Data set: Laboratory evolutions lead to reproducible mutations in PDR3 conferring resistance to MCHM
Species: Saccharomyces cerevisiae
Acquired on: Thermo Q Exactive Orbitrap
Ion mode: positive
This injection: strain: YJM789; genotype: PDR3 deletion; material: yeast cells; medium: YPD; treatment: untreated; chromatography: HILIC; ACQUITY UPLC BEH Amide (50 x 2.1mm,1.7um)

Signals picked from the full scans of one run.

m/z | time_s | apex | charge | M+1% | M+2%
152.022 | 90 | 1.8e7 | 1 | 5 | 7
79.990 | 90 | 1.0e7 | - | - | -
74.097 | 90 | 7.1e6 | - | - | -
263.139 | 90 | 4.7e6 | - | - | -
156.042 | 91 | 1.2e7 | 1 | 5 | 7
230.114 | 91 | 8.9e6 | - | - | -
70.066 | 91 | 6.8e6 | - | - | -
213.124 | 91 | 5.1e6 | - | - | -
116.071 | 91 | 4.0e8 | 1 | 6 | -
150.059 | 91 | 1.7e8 | 1 | 5 | -
79.990 | 91 | 9.9e7 | - | - | -
72.082 | 91 | 5.1e7 | 1 | 9 | -
133.032 | 91 | 1.9e7 | 1 | 5 | 5
158.093 | 91 | 1.3e7 | - | - | -
225.970 | 91 | 7.0e6 | 1 | 4 | 13
81.989 | 91 | 5.0e6 | - | - | -
191.983 | 91 | 4.1e6 | - | - | -
288.192 | 91 | 3.4e6 | 1 | 15 | -
104.053 | 91 | 2.8e6 | - | - | -
176.092 | 91 | 2.8e6 | - | - | -
118.087 | 92 | 7.9e8 | 1 | 0 | -
119.090 | 92 | 4.4e7 | 1 | 7 | -
122.925 | 92 | 2.7e7 | - | - | -
146.093 | 92 | 9.5e6 | - | - | -
193.998 | 92 | 7.9e6 | - | - | -
132.113 | 92 | 5.6e6 | - | - | -
159.113 | 92 | 5.5e6 | - | - | -
187.108 | 92 | 4.0e6 | - | - | -
130.087 | 93 | 2.3e7 | 1 | 7 | -
61.040 | 93 | 1.7e7 | - | - | -
215.139 | 93 | 1.1e7 | 1 | 9 | -
162.076 | 93 | 8.5e6 | 1 | 7 | -
221.092 | 93 | 3.5e6 | 1 | 11 | -
290.847 | 94 | 1.9e7 | 1 | 4 | 28
274.176 | 94 | 6.2e6 | 1 | 13 | -
374.809 | 94 | 4.0e6 | - | - | -
458.770 | 94 | 3.3e6 | - | - | -
111.045 | 94 | 2.7e6 | - | - | -
189.124 | 95 | 1.0e8 | 1 | 8 | -
206.886 | 95 | 1.6e7 | 1 | 3 | 22
265.035 | 95 | 1.3e7 | 1 | 9 | 13
223.108 | 95 | 1.0e7 | 1 | 12 | -
150.078 | 95 | 7.0e6 | - | - | -
348.997 | 95 | 5.3e6 | - | - | -
124.923 | 95 | 4.8e6 | - | - | -
143.118 | 95 | 3.6e6 | - | - | -
79.990 | 95 | 1.1e8 | 1 | 2 | 9
116.082 | 95 | 2.7e6 | - | - | -
132.077 | 96 | 5.3e6 | - | - | -
182.081 | 97 | 1.3e8 | 1 | 10 | -
257.993 | 97 | 1.7e7 | 1 | 9 | 14
165.055 | 97 | 1.2e7 | 1 | 10 | -
104.071 | 97 | 1.1e7 | 1 | 7 | -
270.193 | 97 | 4.8e6 | 1 | 14 | -
123.044 | 97 | 3.4e6 | - | - | -
341.955 | 97 | 2.9e6 | - | - | -
233.150 | 98 | 5.4e6 | 1 | 11 | -
129.066 | 98 | 3.3e6 | - | - | -
83.061 | 99 | 1.1e8 | - | - | -
251.020 | 99 | 5.5e6 | - | - | -
272.161 | 99 | 4.5e6 | 1 | 13 | -
175.108 | 99 | 8.3e7 | 1 | 7 | -
61.041 | 99 | 2.5e7 | - | - | -
261.145 | 99 | 1.1e7 | 1 | 12 | -
260.161 | 99 | 9.6e6 | 1 | 12 | -
173.092 | 99 | 7.3e6 | - | - | -
129.103 | 99 | 6.5e6 | - | - | -
102.128 | 99 | 5.9e6 | - | - | -
242.187 | 99 | 5.2e6 | 1 | 15 | -
539.319 | 99 | 3.1e6 | 1 | 31 | -
74.097 | 99 | 3.1e6 | - | - | -
281.113 | 99 | 3.0e6 | - | - | -
132.066 | 100 | 3.9e7 | 1 | 6 | -
219.134 | 100 | 1.1e7 | 1 | 9 | -
131.118 | 100 | 5.8e6 | - | - | -
114.055 | 100 | 5.4e6 | - | - | -
90.056 | 101 | 7.3e8 | 1 | 0 | -
91.059 | 101 | 2.5e7 | 1 | 13 | -
213.077 | 101 | 6.2e6 | 1 | 12 | -
217.119 | 101 | 3.7e6 | - | - | -
304.177 | 101 | 3.3e6 | - | - | -
90.056 | 102 | 5.3e8 | 1 | 0 | 1
131.082 | 102 | 1.2e7 | 1 | 6 | -
247.129 | 102 | 8.9e6 | 1 | 12 | -
187.108 | 102 | 8.4e6 | 1 | 7 | -
304.151 | 102 | 7.0e6 | 1 | 14 | -
525.304 | 102 | 5.1e6 | - | - | -
235.119 | 103 | 1.9e7 | 1 | 11 | -
256.177 | 103 | 1.4e7 | 1 | 12 | -
90.977 | 103 | 1.4e7 | - | - | -
246.145 | 103 | 7.6e6 | 1 | 13 | -
343.198 | 103 | 6.4e6 | 1 | 16 | -
257.101 | 103 | 5.8e6 | 1 | 12 | -
269.994 | 103 | 3.7e6 | - | - | -
64.017 | 104 | 1.5e8 | 1 | 3 | -
254.161 | 104 | 1.1e8 | 1 | 11 | 1
226.952 | 104 | 1.3e7 | 1 | 3 | -
158.964 | 104 | 6.5e6 | - | - | -
132.003 | 104 | 3.3e6 | - | - | -
294.939 | 104 | 3.0e6 | - | - | -
276.143 | 104 | 2.7e6 | - | - | -
83.061 | 105 | 9.8e7 | - | - | -
105.043 | 105 | 5.8e7 | 1 | 5 | -
239.103 | 105 | 5.5e6 | - | - | -
217.130 | 105 | 4.8e6 | - | - | -
318.166 | 105 | 3.3e6 | 1 | 14 | -
64.017 | 106 | 1.5e8 | 1 | 2 | -
162.076 | 106 | 1.1e7 | - | - | -
205.119 | 106 | 6.8e6 | 1 | 10 | -
233.113 | 106 | 6.7e6 | 1 | 9 | -
161.092 | 106 | 5.9e6 | - | - | -
228.171 | 106 | 4.8e6 | - | - | -
260.161 | 106 | 3.5e6 | - | - | -
317.182 | 106 | 3.2e6 | - | - | -
115.087 | 107 | 7.2e7 | 1 | 5 | -
226.155 | 107 | 4.1e7 | 1 | 12 | -
173.092 | 107 | 1.5e7 | - | - | -
164.030 | 107 | 1.2e7 | - | - | -
189.124 | 107 | 1.2e7 | 1 | 8 | -
211.106 | 107 | 7.0e6 | - | - | -
232.130 | 107 | 4.2e6 | - | - | -
70.066 | 107 | 3.3e6 | - | - | -
120.066 | 107 | 3.3e8 | 1 | 0 | 1
76.040 | 107 | 1.5e8 | 1 | 2 | -
192.025 | 107 | 1.8e7 | 1 | 5 | -
121.069 | 107 | 1.5e7 | 1 | 13 | -
84.045 | 107 | 1.1e7 | 1 | 7 | -
361.060 | 107 | 4.3e6 | - | - | -
148.053 | 107 | 2.8e6 | - | - | -
56.050 | 107 | 2.8e6 | - | - | -
102.056 | 108 | 2.8e7 | 1 | 4 | -
171.077 | 108 | 1.0e7 | 1 | 7 | -
203.103 | 108 | 5.0e6 | - | - | -
149.058 | 108 | 4.9e6 | - | - | -
400.219 | 108 | 3.3e6 | 1 | 18 | -
148.061 | 109 | 1.2e9 | 1 | 6 | 1
147.077 | 109 | 2.4e8 | 1 | 0 | 1
130.050 | 109 | 1.6e8 | 1 | 5 | 1
276.156 | 109 | 6.7e6 | 1 | 13 | -
101.072 | 109 | 3.2e6 | - | - | -
83.061 | 110 | 1.1e8 | - | - | -
132.102 | 110 | 8.5e6 | - | - | -
175.108 | 110 | 7.5e6 | 1 | 7 | -
191.103 | 110 | 7.0e6 | 1 | 6 | -
134.045 | 111 | 2.7e8 | 1 | 0 | 1
255.098 | 111 | 3.8e7 | 1 | 12 | -
290.135 | 111 | 3.1e7 | 1 | 11 | 2
135.048 | 111 | 1.2e7 | - | - | -
123.056 | 111 | 1.2e7 | - | - | -
88.040 | 111 | 1.0e7 | - | - | -
116.035 | 111 | 5.8e6 | 1 | 5 | -
74.024 | 111 | 4.4e6 | - | - | -
614.351 | 111 | 3.6e6 | 1 | 26 | -
199.108 | 111 | 3.1e6 | - | - | -
308.091 | 111 | 1.3e8 | 1 | 10 | 4
228.146 | 111 | 7.6e7 | 1 | 10 | -
330.073 | 111 | 7.0e6 | - | - | -
612.336 | 111 | 2.8e6 | 1 | 32 | -
132.102 | 112 | 8.1e6 | - | - | -
246.145 | 112 | 6.6e6 | 1 | 11 | -
320.172 | 112 | 3.6e6 | - | - | -
61.040 | 113 | 3.3e7 | - | - | -
189.087 | 113 | 1.3e7 | 1 | 7 | -
244.129 | 113 | 1.2e7 | 1 | 11 | -
106.050 | 113 | 8.9e6 | - | - | -
244.093 | 113 | 7.8e6 | - | - | -
110.021 | 113 | 6.4e6 | - | - | -
118.087 | 113 | 6.4e6 | - | - | -
472.241 | 113 | 4.8e6 | 1 | 21 | -
315.203 | 113 | 3.0e6 | - | - | -
218.114 | 114 | 2.5e7 | 1 | 8 | -
209.104 | 114 | 2.0e7 | 1 | 10 | -
315.167 | 114 | 1.4e7 | 1 | 14 | -
219.098 | 114 | 8.8e6 | 1 | 8 | -
203.103 | 114 | 3.6e6 | - | - | -
300.145 | 114 | 2.7e6 | - | - | -
147.077 | 115 | 3.1e8 | 1 | 6 | 1
130.050 | 115 | 1.4e8 | - | - | -
200.140 | 115 | 3.4e7 | 1 | 10 | -
64.017 | 115 | 2.5e7 | - | - | -
60.045 | 115 | 1.8e7 | 1 | 3 | -
191.103 | 115 | 6.4e6 | 1 | 7 | -
232.129 | 115 | 3.6e6 | - | - | -
166.053 | 115 | 6.6e7 | 1 | 6 | 5
107.054 | 115 | 9.2e6 | - | - | -
105.043 | 115 | 8.8e6 | - | - | -
292.166 | 115 | 3.6e6 | 1 | 18 | -
270.156 | 116 | 1.4e7 | 1 | 11 | -
218.125 | 116 | 1.2e7 | 1 | 8 | -
230.114 | 116 | 5.4e6 | - | - | -
301.151 | 116 | 3.3e6 | 1 | 14 | -
586.320 | 116 | 3.3e6 | 1 | 30 | -
177.087 | 117 | 1.7e7 | 1 | 6 | -
556.310 | 117 | 6.7e6 | 1 | 28 | -
306.049 | 117 | 4.8e6 | - | - | -
578.292 | 117 | 3.3e6 | 1 | 25 | -
133.061 | 118 | 2.9e8 | 1 | 4 | 1
359.193 | 118 | 1.3e7 | 1 | 15 | -
262.104 | 118 | 8.6e6 | 1 | 10 | -
87.056 | 118 | 6.9e6 | - | - | -
